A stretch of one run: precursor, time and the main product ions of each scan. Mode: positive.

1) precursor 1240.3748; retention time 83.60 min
peak_mz:646.6528 int:22.7; peak_mz:676.8182 int:27.1; peak_mz:711.6335 int:36.9; peak_mz:810.8840 int:63.7; peak_mz:978.9082 int:66.7; peak_mz:1020.2988 int:34.6; peak_mz:1123.2081 int:32.0; peak_mz:1152.5282 int:16.4; peak_mz:1160.3888 int:21.2; peak_mz:1180.8373 int:37.0; peak_mz:1194.9875 int:62.6; peak_mz:1204.6768 int:31.2; peak_mz:1205.5583 int:34.1; peak_mz:1215.4443 int:26.4; peak_mz:1222.4896 int:100.0; peak_mz:1223.4020 int:27.9; peak_mz:1231.3171 int:47.6

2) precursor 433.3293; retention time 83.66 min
peak_mz:85.1050 int:42.8; peak_mz:99.1128 int:15.9; peak_mz:127.0927 int:58.3; peak_mz:141.1040 int:90.8; peak_mz:149.0375 int:19.0; peak_mz:275.1033 int:91.2; peak_mz:289.0446 int:100.0; peak_mz:293.1989 int:33.9; peak_mz:307.1497 int:24.7; peak_mz:320.9698 int:11.1; peak_mz:322.9837 int:10.0; peak_mz:375.1369 int:5.4; peak_mz:415.4081 int:8.5; peak_mz:416.2847 int:7.5

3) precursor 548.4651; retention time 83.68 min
peak_mz:231.1530 int:9.5; peak_mz:247.2369 int:12.4; peak_mz:298.3405 int:10.8; peak_mz:306.3458 int:13.0; peak_mz:313.3245 int:34.4; peak_mz:345.1214 int:9.4; peak_mz:381.1418 int:8.1; peak_mz:415.1092 int:11.7; peak_mz:436.2939 int:15.6; peak_mz:474.8543 int:16.1; peak_mz:475.5097 int:11.8; peak_mz:488.0280 int:34.1; peak_mz:488.8625 int:20.9; peak_mz:489.6584 int:33.1; peak_mz:490.4531 int:41.1; peak_mz:502.5538 int:12.1; peak_mz:504.0568 int:9.0; peak_mz:513.4219 int:8.8; peak_mz:521.3571 int:9.5; peak_mz:530.5958 int:100.0; peak_mz:531.4809 int:60.7; peak_mz:532.4822 int:12.5

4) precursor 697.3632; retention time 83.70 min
peak_mz:323.3668 int:100.0; peak_mz:340.0035 int:37.4; peak_mz:550.4521 int:5.9; peak_mz:573.5702 int:7.1; peak_mz:580.7249 int:30.9; peak_mz:599.7063 int:4.7; peak_mz:678.2814 int:8.3; peak_mz:679.8928 int:42.3; peak_mz:680.5022 int:69.1

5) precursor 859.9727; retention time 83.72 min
peak_mz:859.1724 int:100.0; peak_mz:860.0245 int:69.7

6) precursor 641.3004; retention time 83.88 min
peak_mz:267.2348 int:44.4; peak_mz:340.0030 int:14.8; peak_mz:622.8221 int:8.3; peak_mz:624.2672 int:100.0

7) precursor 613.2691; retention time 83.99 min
peak_mz:239.1661 int:39.9; peak_mz:264.3228 int:5.7; peak_mz:339.9982 int:20.5; peak_mz:357.1336 int:9.7; peak_mz:469.0342 int:4.4; peak_mz:555.4134 int:5.9; peak_mz:577.1838 int:5.0; peak_mz:583.4421 int:5.1; peak_mz:594.5266 int:12.1; peak_mz:595.6946 int:21.7; peak_mz:596.3638 int:100.0

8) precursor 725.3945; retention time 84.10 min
peak_mz:333.3284 int:18.7; peak_mz:340.1087 int:21.1; peak_mz:351.4052 int:100.0; peak_mz:364.2696 int:38.4; peak_mz:365.4168 int:14.4; peak_mz:433.4722 int:5.3; peak_mz:501.5824 int:6.3; peak_mz:580.6883 int:12.1; peak_mz:608.7642 int:81.9; peak_mz:609.4133 int:8.3; peak_mz:627.6453 int:28.3; peak_mz:640.3758 int:7.0; peak_mz:665.6992 int:13.7; peak_mz:666.6620 int:60.0; peak_mz:667.6848 int:21.0; peak_mz:681.6118 int:5.2; peak_mz:684.5696 int:7.4; peak_mz:707.0424 int:19.7; peak_mz:707.8931 int:32.5; peak_mz:708.5778 int:45.7; peak_mz:717.1121 int:7.1; peak_mz:717.7278 int:8.4

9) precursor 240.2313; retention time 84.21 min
peak_mz:72.0951 int:40.7; peak_mz:123.1579 int:10.7; peak_mz:140.1762 int:19.9; peak_mz:141.1854 int:26.0; peak_mz:150.0366 int:28.2; peak_mz:155.1109 int:18.4; peak_mz:164.2141 int:35.0; peak_mz:168.1547 int:4.4; peak_mz:178.9065 int:19.4; peak_mz:180.1985 int:100.0; peak_mz:182.1976 int:84.6; peak_mz:183.2242 int:24.5; peak_mz:194.2285 int:77.5; peak_mz:195.1735 int:7.8; peak_mz:197.1718 int:8.7; peak_mz:206.2332 int:13.9; peak_mz:207.2625 int:12.1; peak_mz:208.0084 int:4.7; peak_mz:213.1989 int:5.0; peak_mz:223.2833 int:78.2

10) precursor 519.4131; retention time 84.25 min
peak_mz:163.1923 int:9.6; peak_mz:197.2302 int:4.4; peak_mz:269.0481 int:5.3; peak_mz:348.1709 int:3.7; peak_mz:403.0947 int:9.5; peak_mz:431.6817 int:3.9; peak_mz:435.4170 int:5.8; peak_mz:443.3594 int:5.0; peak_mz:445.3100 int:8.5; peak_mz:459.5187 int:10.6; peak_mz:461.2686 int:17.5; peak_mz:462.4276 int:5.9; peak_mz:472.2766 int:3.7; peak_mz:474.5326 int:5.5; peak_mz:476.4254 int:5.8; peak_mz:477.3055 int:9.0; peak_mz:484.2563 int:3.8; peak_mz:492.5529 int:4.6; peak_mz:501.4967 int:29.7; peak_mz:502.6729 int:14.1; peak_mz:503.3983 int:7.7; peak_mz:519.4073 int:100.0

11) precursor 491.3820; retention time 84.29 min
peak_mz:183.0247 int:18.6; peak_mz:197.1761 int:41.1; peak_mz:267.1157 int:18.0; peak_mz:292.3259 int:28.2; peak_mz:361.1226 int:28.1; peak_mz:379.2077 int:50.6; peak_mz:392.8499 int:45.2; peak_mz:401.2723 int:21.5; peak_mz:417.2288 int:26.2; peak_mz:420.0317 int:19.8; peak_mz:427.2323 int:17.5; peak_mz:431.3436 int:34.7; peak_mz:432.3882 int:62.4; peak_mz:433.2442 int:18.4; peak_mz:434.4911 int:22.4; peak_mz:435.3510 int:57.5; peak_mz:457.3404 int:21.0; peak_mz:461.0102 int:20.0; peak_mz:465.2305 int:23.2; peak_mz:473.4814 int:100.0; peak_mz:474.2851 int:90.1; peak_mz:482.3301 int:33.7

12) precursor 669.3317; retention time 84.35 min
peak_mz:277.3123 int:5.7; peak_mz:295.2199 int:67.9; peak_mz:340.0190 int:21.9; peak_mz:552.6770 int:18.8; peak_mz:651.1356 int:14.6; peak_mz:652.1904 int:100.0

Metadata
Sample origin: Homo sapiens
Mass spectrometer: LTQ Orbitrap Velos
Extract: MPLEx chloroform phase (lipids)
Method: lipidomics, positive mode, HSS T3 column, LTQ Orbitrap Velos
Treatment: mock infection
Material: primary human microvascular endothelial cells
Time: 0 h
Study: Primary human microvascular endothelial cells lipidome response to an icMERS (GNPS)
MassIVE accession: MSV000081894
